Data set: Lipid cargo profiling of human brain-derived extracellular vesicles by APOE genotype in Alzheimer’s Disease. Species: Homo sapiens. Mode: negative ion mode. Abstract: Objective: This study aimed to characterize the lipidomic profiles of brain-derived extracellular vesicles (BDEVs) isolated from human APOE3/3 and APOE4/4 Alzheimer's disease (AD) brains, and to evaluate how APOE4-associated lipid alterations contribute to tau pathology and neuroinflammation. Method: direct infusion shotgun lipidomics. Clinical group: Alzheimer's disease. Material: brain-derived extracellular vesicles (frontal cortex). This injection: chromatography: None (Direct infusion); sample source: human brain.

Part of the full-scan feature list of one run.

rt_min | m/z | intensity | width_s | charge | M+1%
3.46 | 918.636 | 4.6e5 | 5 | - | -
3.46 | 766.541 | 4.5e5 | 12 | - | -
3.46 | 737.539 | 4.4e5 | 12 | - | -
3.46 | 953.842 | 4.1e5 | 20 | - | -
3.46 | 758.536 | 4.0e5 | 7 | 1 | 48
3.46 | 793.601 | 3.9e5 | 12 | 1 | 50
3.46 | 893.624 | 3.9e5 | 7 | 1 | 31
3.46 | 771.534 | 3.8e5 | 12 | 1 | 19
3.46 | 802.562 | 3.8e5 | 8 | 1 | 46
3.46 | 775.551 | 3.6e5 | 12 | 1 | 40
3.46 | 702.518 | 3.4e5 | 9 | 1 | 23
3.46 | 800.546 | 3.2e5 | 12 | - | -
3.46 | 816.534 | 3.2e5 | 14 | 1 | 55
3.46 | 811.533 | 2.9e5 | 7 | - | -
3.46 | 792.533 | 2.9e5 | 15 | - | -
3.46 | 844.565 | 2.8e5 | 11 | - | -
3.46 | 864.652 | 2.8e5 | 15 | 1 | 60
3.46 | 673.265 | 2.8e5 | 3 | 1 | 35
3.46 | 744.557 | 2.7e5 | 15 | 1 | 45
3.46 | 774.531 | 2.7e5 | 7 | - | -
3.46 | 673.483 | 2.6e5 | 7 | - | -
3.46 | 767.521 | 2.6e5 | 12 | 1 | 68
3.46 | 908.643 | 2.6e5 | 5 | - | -
3.46 | 716.525 | 2.5e5 | 10 | - | -
3.46 | 679.509 | 2.5e5 | 12 | - | -
3.46 | 740.502 | 2.3e5 | 3 | - | -
3.46 | 587.501 | 2.3e5 | 13 | - | -
3.46 | 876.671 | 2.2e5 | 18 | 1 | 68
3.46 | 759.520 | 2.2e5 | 7 | - | -
3.46 | 836.581 | 2.2e5 | 5 | 1 | 59
3.46 | 832.552 | 2.2e5 | 5 | 1 | 63
3.46 | 970.943 | 2.1e5 | 18 | - | -
3.46 | 821.569 | 2.1e5 | 17 | - | -
3.46 | 809.553 | 2.1e5 | 7 | - | -
3.46 | 876.626 | 2.0e5 | 7 | - | -
3.46 | 747.499 | 1.9e5 | 8 | - | -
3.46 | 696.608 | 1.9e5 | 12 | - | -
3.46 | 872.677 | 1.9e5 | 13 | 1 | 67
3.46 | 802.523 | 1.8e5 | 7 | 1 | 50
3.46 | 797.567 | 1.8e5 | 8 | 1 | 74
